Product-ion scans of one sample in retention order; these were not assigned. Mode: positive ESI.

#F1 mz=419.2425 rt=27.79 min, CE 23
strong (>30%): 71.9233 84.1188 91.0608 336.4154

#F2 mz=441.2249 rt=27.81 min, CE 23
strong (>30%): 441.2246
weak (<5%): 61.0081 70.9598 78.1014 82.9003 315.1566

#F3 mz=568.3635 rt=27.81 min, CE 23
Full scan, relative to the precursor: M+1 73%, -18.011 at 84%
strong (>30%): 124.0157 171.1241 236.7463 392.4485

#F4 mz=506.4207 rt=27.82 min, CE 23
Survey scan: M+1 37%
strong (>30%): 91.9851 125.1222 135.8395 138.0833 271.1801 304.9842 400.8786 424.1679

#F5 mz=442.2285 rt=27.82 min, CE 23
strong (>30%): 442.2281
medium (5-30%): 142.8274 187.2030 202.0657 319.9743 388.1438

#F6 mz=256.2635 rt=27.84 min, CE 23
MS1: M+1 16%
strong (>30%): 256.2633

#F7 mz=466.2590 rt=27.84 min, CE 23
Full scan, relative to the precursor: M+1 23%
strong (>30%): 50.2802 59.8468 62.1235 69.6473 73.2695 90.2778 91.1826 95.3623 115.5716 126.8712 136.5380 143.3265 149.2863 211.0900 278.4509

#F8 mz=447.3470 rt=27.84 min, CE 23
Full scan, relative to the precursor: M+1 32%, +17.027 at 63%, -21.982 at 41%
strong (>30%): 429.1460
medium (5-30%): 100.8514 145.1740 221.9291 233.0426 388.2943

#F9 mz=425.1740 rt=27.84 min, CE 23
strong (>30%): 425.1742
medium (5-30%): 62.0865 82.8741 95.8583 112.8835 129.1064 144.9253

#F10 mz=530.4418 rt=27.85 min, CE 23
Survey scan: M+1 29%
strong (>30%): 115.0106 169.8015 226.7930 443.9753

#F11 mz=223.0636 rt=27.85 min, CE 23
strong (>30%): 223.0631
medium (5-30%): 55.9114 189.1941 205.0135

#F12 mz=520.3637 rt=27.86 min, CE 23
strong (>30%): 143.9635 179.8275 188.0242 277.6965 296.2239

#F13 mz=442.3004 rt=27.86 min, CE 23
strong (>30%): 442.3000
medium (5-30%): 91.9363 125.9645 187.0912 381.6991

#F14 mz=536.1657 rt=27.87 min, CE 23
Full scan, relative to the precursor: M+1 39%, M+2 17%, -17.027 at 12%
strong (>30%): 299.0621
medium (5-30%): 81.9583 141.0495 163.0554 281.0500 326.7614 330.7765 415.0372 439.0951 503.1062

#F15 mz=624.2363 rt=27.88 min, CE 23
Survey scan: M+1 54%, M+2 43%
strong (>30%): 84.9616 92.0396 131.8933 138.9111 239.0950 315.6705 456.0464

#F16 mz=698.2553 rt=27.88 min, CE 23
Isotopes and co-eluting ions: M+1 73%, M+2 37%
strong (>30%): 76.0153 80.8888 92.9452 117.0423 148.0963 202.0889 221.0847 277.0019 295.1042 369.1228 548.8287 568.5330

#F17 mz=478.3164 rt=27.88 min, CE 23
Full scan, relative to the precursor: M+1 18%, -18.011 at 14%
strong (>30%): 72.0231 267.9478 289.0387 432.7984 464.4955

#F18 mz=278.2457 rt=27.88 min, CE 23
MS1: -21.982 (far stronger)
strong (>30%): 81.9161 185.9587 202.0657 278.2457
medium (5-30%): 125.9365 211.9885 212.8291

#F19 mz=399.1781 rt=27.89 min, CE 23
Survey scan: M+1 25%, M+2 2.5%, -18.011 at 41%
strong (>30%): 399.1777
weak (<5%): 81.0212 89.4971 122.4440 127.5910 236.1699

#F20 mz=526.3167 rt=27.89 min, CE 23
strong (>30%): 97.8792 126.0136 137.8671 141.0961 327.2002 457.9293 472.5681 481.8373

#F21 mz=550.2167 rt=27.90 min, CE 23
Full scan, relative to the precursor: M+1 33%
strong (>30%): 68.8544 78.6295 82.1351 91.8364 105.1325 118.4171 197.8440 208.4628 217.1337 242.5742 424.5735

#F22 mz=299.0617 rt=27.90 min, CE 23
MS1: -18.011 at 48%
strong (>30%): 66.0276 117.8822 126.0665 140.9261 156.0846 202.0890 225.1274 243.9668 299.0620

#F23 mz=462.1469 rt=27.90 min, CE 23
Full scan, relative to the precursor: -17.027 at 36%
strong (>30%): 63.0952 171.8305 181.9922 202.0889 205.0514 364.1062 443.7978

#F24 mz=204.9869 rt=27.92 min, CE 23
strong (>30%): 204.9868
medium (5-30%): 49.0017 60.0832 60.9681 71.9596 88.9781 109.8663 111.0974 144.8461 183.0465

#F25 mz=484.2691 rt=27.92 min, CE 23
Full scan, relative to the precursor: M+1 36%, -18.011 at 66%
strong (>30%): 484.2751
medium (5-30%): 94.9247 129.8986 144.9055 181.0121 268.7845

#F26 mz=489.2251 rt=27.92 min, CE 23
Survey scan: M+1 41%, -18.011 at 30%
strong (>30%): 489.2251
weak (<5%): 120.8415 249.1871 276.7036 418.9962

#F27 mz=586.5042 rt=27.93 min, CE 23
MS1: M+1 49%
strong (>30%): 150.0953 154.9371 213.8626 232.2118 412.3160 539.7192

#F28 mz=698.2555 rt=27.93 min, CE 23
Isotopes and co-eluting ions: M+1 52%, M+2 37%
strong (>30%): 76.9737 124.9111 128.8855 146.0059 485.0729 506.3349

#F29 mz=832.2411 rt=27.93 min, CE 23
strong (>30%): 355.0698
medium (5-30%): 219.2304 221.0848 239.0946 246.0837 281.0516 299.0628 359.0290 415.0368 429.0881 503.1071 640.9866 664.4483 766.6483

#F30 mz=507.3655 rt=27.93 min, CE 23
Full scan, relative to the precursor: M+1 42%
strong (>30%): 507.3651
medium (5-30%): 251.2556
weak (<5%): 62.0501 88.9782 92.8652 106.0678 110.0868 122.1025 342.4261 430.9834

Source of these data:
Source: Homo sapiens
Acquired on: Thermo Orbitrap Exploris 240
Material: cultured fibroblast cells
Treatment: HCMV infection (TB40/E-GFP)
Strain: HFF-hTERT fibroblasts
Time: 72 hours post infection
This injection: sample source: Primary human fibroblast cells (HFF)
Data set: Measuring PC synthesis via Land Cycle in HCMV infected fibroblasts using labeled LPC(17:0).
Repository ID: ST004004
